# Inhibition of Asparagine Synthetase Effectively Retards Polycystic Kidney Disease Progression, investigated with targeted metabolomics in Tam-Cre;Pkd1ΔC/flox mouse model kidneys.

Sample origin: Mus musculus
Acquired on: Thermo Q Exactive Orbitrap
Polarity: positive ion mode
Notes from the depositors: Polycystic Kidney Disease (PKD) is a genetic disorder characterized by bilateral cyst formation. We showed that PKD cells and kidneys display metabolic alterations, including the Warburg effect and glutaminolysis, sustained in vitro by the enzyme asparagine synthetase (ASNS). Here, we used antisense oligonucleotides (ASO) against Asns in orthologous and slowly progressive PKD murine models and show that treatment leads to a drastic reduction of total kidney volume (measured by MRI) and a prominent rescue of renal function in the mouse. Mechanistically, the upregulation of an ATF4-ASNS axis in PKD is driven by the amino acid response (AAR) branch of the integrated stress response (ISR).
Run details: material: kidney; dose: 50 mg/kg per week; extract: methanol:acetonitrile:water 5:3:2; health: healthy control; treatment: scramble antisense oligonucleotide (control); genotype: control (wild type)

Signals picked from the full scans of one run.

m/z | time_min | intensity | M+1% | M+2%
422.732 | 2.40 | 1.0e5 | - | -
584.404 | 2.40 | 9.4e4 | - | -
683.926 | 2.40 | 8.9e4 | - | -
141.066 | 2.40 | 8.6e4 | - | -
569.060 | 2.40 | 1.7e5 | - | -
598.411 | 2.40 | 1.6e5 | - | -
661.411 | 2.40 | 1.5e5 | 75 | -
546.374 | 2.40 | 1.5e5 | - | -
585.387 | 2.40 | 1.4e5 | 87 | -
600.063 | 2.40 | 1.1e5 | - | -
175.098 | 2.41 | 2.1e5 | - | -
279.159 | 2.41 | 9.8e5 | 18 | -
452.373 | 2.41 | 6.0e5 | 30 | -
149.023 | 2.41 | 3.2e5 | - | -
505.390 | 2.41 | 2.3e5 | 51 | -
639.397 | 2.41 | 2.0e5 | 70 | -
583.735 | 2.41 | 1.7e5 | 85 | -
507.867 | 2.41 | 1.2e5 | - | -
524.361 | 2.41 | 1.2e5 | - | -
736.484 | 2.41 | 1.0e5 | - | -
551.632 | 2.41 | 8.0e4 | - | -
617.385 | 2.42 | 2.7e5 | 61 | -
239.664 | 2.42 | 2.3e5 | 50 | -
554.385 | 2.42 | 1.6e5 | 78 | -
569.394 | 2.42 | 1.2e5 | 91 | -
502.348 | 2.42 | 1.2e5 | 83 | -
556.037 | 2.42 | 9.6e4 | - | -
570.712 | 2.42 | 9.5e4 | 98 | -
160.112 | 2.42 | 8.7e4 | - | -
373.351 | 2.42 | 8.4e4 | - | -
774.536 | 2.42 | 7.8e4 | - | -
504.826 | 2.42 | 7.7e4 | - | -
541.361 | 2.42 | 7.5e4 | - | -
478.322 | 2.42 | 8.1e5 | - | -
177.164 | 2.42 | 2.8e5 | - | -
595.371 | 2.42 | 2.6e5 | 76 | -
692.458 | 2.42 | 2.2e5 | - | -
70.065 | 2.42 | 2.1e5 | - | -
597.849 | 2.42 | 1.4e5 | 60 | -
539.709 | 2.42 | 1.3e5 | 87 | -
